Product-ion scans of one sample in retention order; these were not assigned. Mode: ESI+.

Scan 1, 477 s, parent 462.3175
(81.0677, 3)  (83.0843, 4)  (85.0971, 6)  (87.0413, 4)  (89.0580, 10)  (95.0837, 8)  (98.1026, 4)  (115.1066, 5)  (131.0678, 4)  (133.0841, 19)  (137.1265, 7)  (165.1593, 4)  (171.1391, 9)  (191.0753, 4)  (191.1430, 3)  (219.1249, 3)  (221.1453, 5)  (225.1612, 3)  (225.2558, 3)  (249.2124, 3)  (263.2822, 4)  (265.1663, 10)  (267.2737, 11)  (284.2639, 8)  (305.1473, 5)  (309.2828, 3)  (309.8074, 3)  (311.2933, 100)  (312.2924, 22)  (314.3172, 6)  (321.2207, 4)  (372.0663, 4)  (430.2892, 4)  (437.2387, 4)  (441.2453, 4)  (457.2741, 4)

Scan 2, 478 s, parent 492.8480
(81.0689, 3)  (89.0564, 19)  (91.0632, 3)  (97.0997, 3)  (117.0907, 4)  (133.0844, 24)  (135.0928, 4)  (143.1033, 3)  (151.1480, 3)  (155.0907, 3)  (162.0503, 4)  (177.1100, 6)  (221.1214, 3)  (221.1391, 4)  (222.1303, 3)  (223.1578, 4)  (267.2541, 4)  (311.1762, 3)  (311.1977, 3)  (311.2938, 100)  (312.2948, 16)  (313.2976, 3)  (349.2245, 5)  (351.1970, 3)  (431.3128, 3)  (464.2723, 4)  (477.3781, 4)  (484.2505, 4)  (484.3421, 2)

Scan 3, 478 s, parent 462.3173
(85.0974, 12)  (89.0595, 3)  (95.0813, 4)  (97.1001, 4)  (109.0975, 5)  (121.0992, 4)  (123.1140, 3)  (133.0868, 4)  (134.0851, 6)  (137.1335, 5)  (138.1193, 3)  (144.0779, 3)  (166.0883, 3)  (188.1012, 5)  (209.1649, 6)  (215.1259, 6)  (217.1947, 5)  (221.2252, 5)  (227.2053, 6)  (236.1443, 7)  (239.1318, 5)  (250.2640, 5)  (267.2669, 29)  (268.2755, 5)  (282.2771, 5)  (283.2619, 42)  (284.2627, 16)  (299.0580, 4)  (309.2730, 3)  (311.2953, 100)  (312.2972, 34)  (314.3051, 3)  (357.3405, 3)  (421.2346, 3)  (460.4262, 5)

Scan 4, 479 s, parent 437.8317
(87.0418, 6)  (89.0555, 10)  (98.9819, 100)  (99.1137, 7)  (116.9880, 5)  (127.1074, 6)  (133.0826, 4)  (165.1574, 4)  (203.0742, 4)  (267.2739, 6)  (311.2696, 7)  (311.2977, 57)  (312.2947, 12)  (316.1651, 7)  (317.3188, 5)  (377.2253, 5)  (397.3376, 4)  (415.2529, 9)  (419.3796, 6)  (423.3725, 7)

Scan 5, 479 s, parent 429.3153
(78.9891, 5)  (81.0666, 5)  (83.0833, 4)  (87.0417, 4)  (89.0559, 18)  (92.0705, 3)  (107.0704, 3)  (123.1138, 6)  (124.0786, 9)  (125.1297, 3)  (127.1017, 2)  (128.1391, 4)  (133.0851, 11)  (137.1270, 4)  (143.1077, 4)  (146.0886, 4)  (156.0926, 3)  (171.1346, 7)  (175.0952, 11)  (177.1082, 15)  (178.1097, 4)  (220.1264, 3)  (227.1921, 7)  (239.1487, 6)  (258.2474, 4)  (265.1657, 6)  (267.2760, 3)  (268.2654, 3)  (296.1811, 4)  (311.2951, 100)  (312.2966, 24)  (328.1997, 3)  (334.8271, 3)  (371.2175, 5)  (422.3586, 4)  (426.7729, 8)

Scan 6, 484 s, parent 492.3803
(98.9681, 5)  (98.9817, 4)  (115.0710, 3)  (133.0853, 3)  (163.0935, 4)  (188.1251, 4)  (195.0993, 3)  (209.0944, 6)  (283.2620, 9)  (284.2601, 4)  (308.1903, 5)  (311.1811, 3)  (311.2922, 100)  (312.2963, 10)  (313.2973, 3)  (314.1976, 3)  (339.3284, 3)  (475.3711, 4)  (476.3384, 3)  (490.2493, 3)  (490.3615, 3)

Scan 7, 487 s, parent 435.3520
(95.0834, 6)  (97.1026, 13)  (98.9828, 100)  (120.0794, 10)  (166.1114, 6)  (180.9880, 7)  (183.2149, 7)  (227.1997, 6)  (229.0006, 5)  (235.2423, 6)  (249.0820, 4)  (250.9886, 7)  (261.0854, 6)  (283.2573, 9)  (365.7157, 7)  (433.2150, 5)  (433.2860, 4)  (433.3149, 11)

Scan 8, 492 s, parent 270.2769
(83.0846, 3)  (95.0867, 3)  (109.0975, 3)  (163.0162, 2)  (172.1644, 3)  (252.2732, 8)  (270.2794, 100)

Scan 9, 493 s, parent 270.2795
(85.0964, 3)  (270.2779, 100)

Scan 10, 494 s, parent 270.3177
(85.1022, 14)  (151.1443, 8)  (158.1541, 8)  (169.1157, 9)  (197.1525, 7)  (211.2085, 13)  (270.3150, 100)

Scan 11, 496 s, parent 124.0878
(83.0570, 10)  (124.0858, 100)

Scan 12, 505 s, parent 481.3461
(85.0990, 12)  (89.0458, 11)  (120.0721, 17)  (146.0839, 12)  (153.1602, 9)  (162.8977, 11)  (219.1189, 7)  (283.1404, 9)  (291.2153, 8)  (297.1557, 8)  (308.2944, 6)  (311.2919, 7)  (312.3422, 9)  (336.1701, 7)  (379.7000, 7)  (437.3005, 7)  (478.4904, 7)  (479.3374, 14)  (481.3474, 100)

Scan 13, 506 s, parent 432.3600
(83.0854, 6)  (84.0829, 7)  (98.9554, 7)  (98.9824, 100)  (99.1154, 9)  (109.0997, 16)  (121.0553, 9)  (127.1080, 8)  (133.0856, 8)  (137.1246, 6)  (145.1024, 6)  (151.0757, 7)  (164.0809, 13)  (165.0897, 7)  (177.0869, 7)  (197.0084, 13)  (198.0096, 7)  (213.0053, 9)  (229.0011, 5)  (231.0107, 7)  (231.1516, 5)  (261.0321, 9)  (262.1868, 10)  (267.1641, 8)  (281.1078, 6)  (283.2628, 10)  (285.1855, 6)  (311.2870, 9)  (312.8967, 6)  (325.3169, 20)  (394.3708, 7)  (398.3100, 7)  (412.3799, 9)  (430.2766, 9)  (430.3804, 10)  (432.3575, 12)

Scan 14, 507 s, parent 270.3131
(85.0939, 14)  (110.0638, 10)  (270.3134, 100)

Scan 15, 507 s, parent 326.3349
(84.0765, 4)  (177.1041, 3)  (200.8896, 3)  (201.1561, 3)  (202.8899, 3)  (209.1247, 3)  (239.2547, 4)  (242.8750, 3)  (280.9708, 3)  (284.2435, 2)  (284.2929, 100)  (285.2990, 22)  (286.3025, 6)  (287.1247, 2)  (300.0763, 5)  (324.2444, 5)  (324.3206, 4)

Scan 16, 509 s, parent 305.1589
(113.1335, 14)  (153.0674, 19)  (303.3196, 20)  (305.1577, 100)

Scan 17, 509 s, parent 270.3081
(91.0502, 95)  (98.0941, 100)  (195.1336, 58)  (228.2361, 81)

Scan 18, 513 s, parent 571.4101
(81.0312, 6)  (87.0417, 5)  (115.1093, 17)  (117.0901, 5)  (145.1022, 3)  (166.1334, 3)  (173.1490, 9)  (175.1310, 5)  (177.1122, 5)  (185.1377, 4)  (204.1364, 3)  (214.1539, 7)  (227.2021, 7)  (231.1957, 12)  (233.1739, 5)  (243.1761, 9)  (249.1970, 3)  (272.2066, 3)  (272.7015, 4)  (275.1090, 3)  (289.2317, 3)  (291.2116, 5)  (311.2929, 6)  (312.3015, 3)  (329.2350, 3)  (340.2578, 3)  (356.1933, 3)  (369.2556, 3)  (371.2516, 5)  (427.2995, 3)  (429.2792, 7)  (469.3267, 3)  (567.6170, 3)  (568.5378, 3)  (568.5638, 4)  (569.4011, 100)

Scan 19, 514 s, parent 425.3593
(85.0233, 6)  (96.0663, 5)  (117.0852, 6)  (138.1009, 7)  (143.0533, 5)  (212.1104, 5)  (229.1166, 5)  (238.0511, 7)  (245.2127, 8)  (271.1224, 5)  (343.1594, 5)  (406.7419, 6)  (423.2497, 8)  (423.3138, 10)  (423.4395, 5)  (425.3626, 100)

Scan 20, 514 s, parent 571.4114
(81.0308, 5)  (85.0970, 3)  (86.0576, 9)  (97.1053, 4)  (113.1278, 3)  (115.1097, 15)  (117.0917, 14)  (159.1249, 4)  (161.0996, 5)  (173.1507, 22)  (185.1340, 12)  (199.1233, 3)  (213.0877, 4)  (214.1532, 20)  (214.1858, 4)  (227.2012, 21)  (228.2058, 6)  (233.1729, 5)  (243.1252, 4)  (243.1869, 8)  (272.1973, 13)  (275.1122, 5)  (357.2869, 3)  (369.2657, 4)  (445.3046, 5)  (553.4413, 4)  (568.4149, 4)  (568.4855, 3)  (569.3183, 7)  (569.4020, 100)  (569.5474, 4)  (571.4163, 22)

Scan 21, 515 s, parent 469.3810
(127.0253, 6)  (127.0939, 3)  (152.9998, 4)  (173.0971, 4)  (220.2592, 8)  (242.2505, 6)  (270.2350, 3)  (288.9818, 4)  (312.2844, 5)  (359.1913, 5)  (409.3600, 5)  (423.3413, 5)  (437.3600, 4)  (449.4364, 4)  (449.8324, 5)  (451.4132, 4)  (452.4328, 4)  (466.4041, 3)  (466.5413, 17)  (467.2622, 16)  (467.3322, 26)  (467.3681, 4)  (467.5411, 17)  (469.3872, 100)

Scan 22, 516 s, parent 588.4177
(81.0672, 5)  (87.0428, 18)  (101.0904, 3)  (109.0987, 6)  (117.0911, 8)  (133.0802, 4)  (161.1139, 3)  (165.1067, 3)  (167.0870, 5)  (171.1316, 5)  (175.1030, 3)  (175.1306, 4)  (199.1321, 5)  (222.1363, 4)  (227.1592, 4)  (227.1997, 100)  (228.2027, 11)  (233.1673, 3)  (255.2299, 5)  (271.2130, 3)  (291.2216, 6)  (315.2469, 3)  (336.9457, 3)  (345.3510, 3)  (346.3567, 6)  (366.2841, 3)  (510.8918, 5)  (515.0358, 3)  (529.2910, 3)  (584.8601, 3)  (585.3844, 5)  (585.4301, 26)  (585.9006, 6)  (586.0534, 5)  (586.2388, 3)  (586.4452, 16)

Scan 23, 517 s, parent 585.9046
(90.0599, 3)  (111.1142, 3)  (133.0869, 6)  (147.0799, 3)  (175.0983, 3)  (175.1338, 4)  (179.1806, 3)  (183.1740, 5)  (190.8963, 3)  (199.1350, 8)  (199.1657, 6)  (206.2058, 3)  (227.1997, 100)  (228.2004, 9)  (249.2500, 3)  (255.2331, 5)  (278.1940, 3)  (283.2430, 4)  (283.2761, 3)  (284.2684, 3)  (285.1984, 3)  (309.2785, 3)  (311.2954, 5)  (345.7196, 3)  (347.3378, 3)  (364.2491, 3)  (558.0266, 4)  (567.4169, 3)  (574.5132, 3)  (582.4061, 7)  (582.5480, 5)  (582.8651, 4)  (582.8975, 5)  (583.3527, 3)  (583.4321, 7)  (583.9452, 3)

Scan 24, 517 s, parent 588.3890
(81.0309, 4)  (87.0421, 6)  (89.0582, 8)  (117.0643, 3)  (117.0870, 6)  (133.0883, 5)  (157.1229, 3)  (159.1094, 4)  (170.1161, 8)  (175.1348, 4)  (176.0916, 4)  (177.1116, 7)  (183.1744, 8)  (199.1704, 8)  (210.1455, 3)  (227.1993, 100)  (228.2023, 10)  (255.2294, 4)  (271.2148, 3)  (291.2135, 3)  (346.3435, 6)  (380.4106, 3)  (465.3873, 3)  (466.3948, 3)  (486.8057, 3)  (529.1356, 4)  (539.3269, 5)  (570.4396, 3)  (584.9233, 3)  (585.3746, 4)  (585.9120, 12)  (586.4153, 16)  (588.3834, 61)

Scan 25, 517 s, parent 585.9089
(81.0317, 3)  (81.0685, 5)  (89.0573, 7)  (116.0673, 3)  (118.0929, 3)  (125.1338, 4)  (173.1513, 3)  (185.1147, 4)  (199.1642, 4)  (211.1371, 4)  (212.1349, 4)  (214.1359, 3)  (219.1785, 3)  (227.2005, 100)  (228.2053, 15)  (311.1690, 4)  (368.6793, 3)  (369.2224, 3)  (383.2400, 4)  (465.3966, 3)  (498.4936, 3)  (555.6587, 3)  (564.5816, 3)  (571.5322, 3)  (582.3134, 3)  (582.4047, 7)  (582.8791, 3)  (582.9258, 3)  (583.4393, 6)  (583.5189, 3)  (585.9018, 19)

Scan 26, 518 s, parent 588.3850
(87.0419, 5)  (89.0570, 5)  (95.0834, 2)  (109.1005, 4)  (115.1095, 5)  (117.0572, 3)  (117.0898, 11)  (128.0726, 3)  (134.0853, 3)  (149.1342, 3)  (153.1638, 2)  (173.1507, 3)  (175.1326, 5)  (177.1058, 3)  (183.1747, 4)  (199.1667, 8)  (217.1343, 3)  (227.2001, 78)  (228.2029, 12)  (233.1787, 4)  (255.2262, 3)  (279.1875, 4)  (283.2645, 2)  (311.2931, 6)  (323.7118, 2)  (337.2315, 2)  (345.2334, 5)  (345.3437, 3)  (389.2551, 2)  (405.3878, 3)  (501.0746, 2)  (503.0619, 3)  (585.4331, 7)  (585.9095, 25)  (586.4119, 16)  (588.3854, 100)

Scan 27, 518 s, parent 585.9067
(87.0431, 4)  (89.0582, 6)  (95.0833, 7)  (109.0966, 4)  (123.1225, 5)  (133.0766, 4)  (174.1424, 4)  (175.1298, 7)  (177.1089, 8)  (178.1208, 4)  (195.2106, 5)  (203.1243, 6)  (213.1732, 6)  (214.1385, 4)  (227.1990, 100)  (228.2008, 15)  (243.1613, 4)  (255.2234, 5)  (264.2726, 6)  (283.2561, 6)  (325.2878, 5)  (376.2681, 4)  (582.3775, 4)  (583.4006, 4)  (583.9394, 4)  (585.9100, 24)

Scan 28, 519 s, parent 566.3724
(89.0562, 7)  (98.0667, 3)  (111.9598, 4)  (117.0926, 4)  (122.1062, 4)  (132.0912, 4)  (133.0831, 8)  (175.0990, 4)  (177.1206, 3)  (181.1574, 3)  (199.1664, 4)  (221.1433, 4)  (227.1980, 100)  (228.1968, 7)  (275.1039, 4)  (282.2781, 10)  (310.3086, 8)  (311.2905, 5)  (327.3463, 4)  (329.1910, 3)  (340.3345, 3)  (353.2154, 3)  (359.2719, 7)  (432.3622, 3)  (505.3015, 4)  (506.4066, 4)  (548.5515, 6)  (563.3528, 7)  (563.3890, 6)  (563.4666, 6)  (564.3901, 7)  (566.3713, 97)

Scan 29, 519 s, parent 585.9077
(86.0577, 9)  (89.0568, 10)  (97.1012, 4)  (109.0988, 4)  (117.0895, 11)  (171.1370, 4)  (172.1196, 5)  (173.1512, 4)  (175.1360, 8)  (186.1246, 6)  (199.1674, 4)  (203.1310, 4)  (205.1286, 5)  (210.8077, 5)  (217.1223, 3)  (227.1993, 100)  (228.1986, 5)  (253.9455, 5)  (255.2281, 4)  (257.1737, 5)  (262.2459, 5)  (288.1884, 4)  (289.1708, 4)  (298.2963, 4)  (310.3680, 4)  (333.1938, 5)  (367.2448, 3)  (370.1985, 4)  (582.4661, 4)  (583.5838, 3)  (584.2638, 4)  (585.9001, 19)

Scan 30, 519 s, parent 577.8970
(81.0280, 5)  (90.9731, 3)  (101.0921, 4)  (130.0815, 4)  (133.0861, 4)  (139.0712, 3)  (175.1338, 8)  (177.1132, 7)  (186.1100, 3)  (199.1635, 6)  (206.1371, 3)  (219.0893, 4)  (227.1996, 58)  (228.2070, 11)  (233.1715, 5)  (237.2322, 3)  (239.1500, 3)  (250.2199, 5)  (255.2303, 8)  (256.2404, 3)  (257.1717, 4)  (307.8888, 4)  (339.3244, 100)  (340.3269, 26)  (341.3259, 4)  (352.2510, 10)  (446.8716, 4)  (476.3672, 4)  (516.4760, 4)  (550.3770, 4)  (558.4700, 4)  (561.4932, 5)  (575.3728, 6)  (576.2336, 5)  (576.3787, 6)

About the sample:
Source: Homo sapiens
MS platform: maXis impact HD
Method: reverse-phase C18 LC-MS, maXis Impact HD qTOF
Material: stool (fecal swab)
Extract: 90% ethanol-water
Project: American Gut Phase 1 - Metabolomics
Keywords: human, stool, fecal, metabolome
